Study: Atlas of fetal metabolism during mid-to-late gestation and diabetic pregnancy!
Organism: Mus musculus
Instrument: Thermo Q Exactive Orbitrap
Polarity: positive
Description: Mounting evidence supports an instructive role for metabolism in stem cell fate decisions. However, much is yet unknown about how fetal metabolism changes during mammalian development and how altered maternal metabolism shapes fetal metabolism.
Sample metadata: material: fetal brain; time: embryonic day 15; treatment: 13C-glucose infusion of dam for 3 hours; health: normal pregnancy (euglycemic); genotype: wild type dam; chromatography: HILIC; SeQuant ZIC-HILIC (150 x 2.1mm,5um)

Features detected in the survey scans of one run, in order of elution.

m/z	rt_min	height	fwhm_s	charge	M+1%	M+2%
212.130	0.24	4.2e4	17	-	-	-
234.171	0.24	4.7e3	65	-	-	-
212.175	0.29	5.4e4	17	-	-	-
380.336	0.35	4.5e3	55	-	-	-
118.100	0.47	5.4e3	38	-	-	-
212.131	0.52	5.1e4	38	-	-	-
212.063	0.52	4.6e4	24	-	-	-
280.153	0.52	4.1e3	21	-	-	-
241.144	0.52	4.0e3	41	-	-	-
460.034	0.52	3.7e3	51	-	-	-
255.068	0.58	3.9e3	31	-	-	-
355.287	0.64	4.2e3	34	-	-	-
268.190	0.64	3.8e3	27	-	-	-
290.033	0.64	3.7e3	34	-	-	-
212.060	0.69	5.8e4	28	-	-	-
135.080	0.69	4.3e3	38	-	-	-
212.127	0.75	6.0e4	65	1	7	-
104.082	0.75	6.8e3	65	-	-	-
239.148	0.75	5.2e3	52	-	-	-
135.117	0.75	5.2e3	48	-	-	-
141.066	0.75	5.0e3	55	-	-	-
194.154	0.81	5.5e3	38	-	-	-
239.128	0.86	4.3e3	27	-	-	-
120.081	0.86	3.7e3	45	-	-	-
153.050	0.86	3.6e3	38	-	-	-
207.133	0.92	4.3e3	55	-	-	-
106.972	0.92	3.9e3	38	-	-	-
359.121	0.98	4.7e3	48	-	-	-
104.067	0.98	4.6e3	35	-	-	-
190.116	0.98	4.3e3	48	-	-	-
206.102	0.98	4.2e3	24	-	-	-
243.137	1.03	1.2e4	59	-	-	-
645.124	1.03	4.7e3	55	-	-	-
312.143	1.03	4.5e3	28	-	-	-
181.122	1.03	4.3e3	52	-	-	-
219.195	1.03	4.1e3	28	-	-	-
212.014	1.09	6.4e4	41	-	-	-
274.175	1.09	2.3e4	72	-	-	-
118.053	1.09	6.4e3	14	-	-	-
382.039	1.09	5.0e3	41	-	-	-
210.072	1.09	4.5e3	24	-	-	-
278.211	1.09	4.5e3	52	-	-	-
212.050	1.15	1.2e4	31	-	-	-
171.055	1.15	8.9e3	45	-	-	-
424.185	1.15	5.0e3	45	-	-	-
97.992	1.15	4.9e3	45	-	-	-
385.146	1.15	4.6e3	14	-	-	-
410.182	1.21	4.6e3	55	-	-	-
205.118	1.21	4.2e3	17	-	-	-
315.157	1.27	1.6e5	62	-	-	-
212.178	1.32	7.4e4	31	-	-	-
212.060	1.32	6.1e4	10	-	-	-
213.094	1.32	4.5e4	20	-	-	-
752.554	1.42	2.1e5	35	-	-	-
810.525	1.42	1.8e5	12	-	-	-
72.703	1.47	2.2e5	11	-	-	-
86.727	1.47	2.1e5	21	-	-	-
359.315	1.47	2.1e5	29	-	-	-
536.164	1.47	2.0e5	14	-	-	-
434.779	1.47	1.8e5	14	-	-	-
557.503	1.47	1.7e5	18	-	-	-
526.360	1.47	1.6e5	14	-	-	-
350.206	1.47	1.6e5	29	-	-	-
90.177	1.47	1.4e5	18	-	-	-
92.508	1.47	1.3e5	14	-	-	-
860.614	1.52	2.3e5	26	1	55	-
532.383	1.52	2.3e5	23	-	-	-
306.299	1.52	2.1e5	26	-	-	-
509.278	1.52	2.0e5	24	-	-	-
676.489	1.52	2.0e5	21	-	-	-
570.457	1.52	1.9e5	14	-	-	-
84.061	1.52	1.9e5	29	-	-	-
87.511	1.52	1.7e5	26	-	-	-
540.446	1.52	1.7e5	15	-	-	-
288.253	1.52	1.5e5	41	-	-	-
87.287	1.52	1.2e5	18	-	-	-
864.644	1.52	1.1e5	21	-	-	-
183.136	1.52	1.1e5	11	-	-	-
128.107	1.52	9.9e4	23	-	-	-
452.394	1.57	2.2e5	23	-	-	-
300.699	1.57	2.2e5	18	-	-	-
184.169	1.57	2.0e5	26	-	-	-
576.409	1.57	1.9e5	21	-	-	-
732.033	1.57	1.8e5	26	-	-	-
271.226	1.57	1.7e5	18	-	-	-
149.023	1.57	1.7e5	60	-	-	-
212.200	1.57	1.6e5	35	-	-	-
862.629	1.57	1.6e5	29	-	-	-
732.347	1.57	1.5e5	26	-	-	-
761.144	1.57	1.5e5	21	-	-	-
468.388	1.57	1.4e5	18	-	-	-
140.886	1.62	2.3e5	23	-	-	-
701.557	1.62	2.1e5	35	-	-	-
70.065	1.62	1.6e5	29	-	-	-
256.372	1.62	1.5e5	21	-	-	-
380.336	1.62	1.4e5	15	-	-	-
716.555	1.62	1.3e5	18	-	-	-
247.233	1.62	1.1e5	23	-	-	-
356.279	1.62	1.1e5	26	-	-	-
83.085	1.67	2.2e5	21	-	-	-
254.247	1.67	2.1e5	21	-	-	-
341.315	1.67	2.0e5	32	-	-	-
72.044	1.67	1.9e5	29	-	-	-
424.362	1.67	1.5e5	12	-	-	-
272.185	1.67	1.5e5	15	-	-	-
796.616	1.67	1.3e5	29	-	-	-
210.185	1.67	1.1e5	26	-	-	-
401.158	1.72	2.3e5	17	-	-	-
109.101	1.72	2.1e5	29	-	-	-
294.206	1.72	1.7e5	15	-	-	-
267.122	1.72	1.4e5	15	-	-	-
617.596	1.72	1.4e5	23	-	-	-
219.187	1.72	1.3e5	18	-	-	-
326.232	1.72	1.2e5	17	-	-	-
70.820	1.72	1.1e5	33	-	-	-
300.289	1.77	2.1e5	27	-	-	-
424.341	1.77	1.5e5	15	-	-	-
107.070	1.77	1.5e5	17	-	-	-
183.101	1.77	1.4e5	30	-	-	-
226.216	1.77	1.4e5	23	-	-	-
564.415	1.77	1.2e5	20	-	-	-
311.305	1.77	1.1e5	36	-	-	-
398.326	1.81	2.3e5	27	-	-	-
209.153	1.81	2.1e5	21	-	-	-
207.159	1.81	2.0e5	18	-	-	-
302.245	1.81	2.0e5	33	-	-	-
228.123	1.81	2.0e5	24	-	-	-
200.164	1.81	2.0e5	15	-	-	-
228.195	1.81	1.9e5	27	-	-	-
244.190	1.81	1.8e5	15	-	-	-
155.106	1.81	1.6e5	27	-	-	-
432.279	1.81	1.5e5	11	-	-	-
224.164	1.86	2.1e5	12	-	-	-
149.117	1.86	2.0e5	37	-	-	-
266.205	1.86	1.7e5	21	-	-	-
416.336	1.86	1.6e5	21	-	-	-
207.137	1.86	1.6e5	12	-	-	-
262.201	1.86	1.3e5	11	-	-	-
243.206	1.86	1.3e5	11	-	-	-
256.165	1.86	1.1e5	170	-	-	-
244.227	1.91	2.1e5	12	-	-	-
158.117	1.91	1.7e5	15	-	-	-
499.348	1.91	9.8e4	27	-	-	-
239.175	1.96	2.2e5	9	-	-	-
219.112	1.96	1.8e5	9	-	-	-
198.148	1.96	1.1e5	21	-	-	-
292.211	1.96	1.1e5	12	-	-	-
200.145	2.01	1.8e5	19	-	-	-
72.044	2.01	1.8e5	9	-	-	-
220.154	2.01	1.7e5	9	-	-	-
171.101	2.01	1.7e5	16	-	-	-
217.107	2.01	1.6e5	19	-	-	-
186.112	2.01	1.5e5	12	-	-	-
218.138	2.01	1.5e5	18	-	-	-
169.086	2.01	9.2e4	21	-	-	-
172.096	2.01	8.6e4	35	-	-	-
192.128	2.06	1.6e5	13	-	-	-
192.091	2.06	1.5e5	28	-	-	-
172.116	2.06	1.5e5	255	-	-	-
283.332	2.06	1.2e5	16	-	-	-
212.127	2.06	8.2e4	63	-	-	-
381.297	2.11	1.5e5	31	-	-	-
146.117	2.11	1.4e5	19	-	-	-
194.117	2.11	1.3e5	236	-	-	-
383.326	2.11	1.3e5	25	-	-	-
125.071	2.11	1.0e5	22	-	-	-
282.399	2.17	1.8e5	16	-	-	-
462.297	2.17	1.4e5	13	-	-	-
152.047	2.17	1.0e5	128	-	-	-
197.093	2.17	9.2e4	19	-	-	-
130.086	2.17	7.7e4	41	-	-	-
304.211	2.17	7.0e4	51	-	-	-
193.072	2.17	3.7e4	25	-	-	-
518.321	2.17	3.6e4	22	-	-	-
224.185	2.17	3.5e4	47	-	-	-
369.350	2.17	3.4e4	25	-	-	-
174.022	2.22	2.0e5	44	-	-	-
173.128	2.22	1.9e5	28	-	-	-
206.138	2.22	1.3e5	28	-	-	-
156.102	2.22	7.9e4	76	-	-	-
144.102	2.22	5.1e4	22	-	-	-
304.247	2.22	3.7e4	22	-	-	-
208.154	2.27	2.1e5	35	-	-	-
212.084	2.27	7.9e4	19	-	-	-
212.178	2.27	7.9e4	47	-	-	-
100.076	2.27	7.5e4	28	-	-	-
579.367	2.27	6.6e4	22	-	-	-
155.081	2.27	6.6e4	38	-	-	-
251.102	2.27	5.2e4	38	-	-	-
179.063	2.27	3.6e4	130	-	-	-
150.076	2.27	3.5e4	25	-	-	-
301.106	2.33	5.6e4	25	-	-	-
190.050	2.33	3.5e4	117	-	-	-
509.184	2.38	1.0e5	38	-	-	-
136.061	2.38	9.3e4	38	-	-	-
86.060	2.38	7.7e4	57	-	-	-
132.102	2.38	4.3e4	29	-	-	-
120.056	2.38	4.3e4	16	-	-	-
302.110	2.38	2.4e4	28	-	-	-
207.124	2.43	3.8e4	130	-	-	-
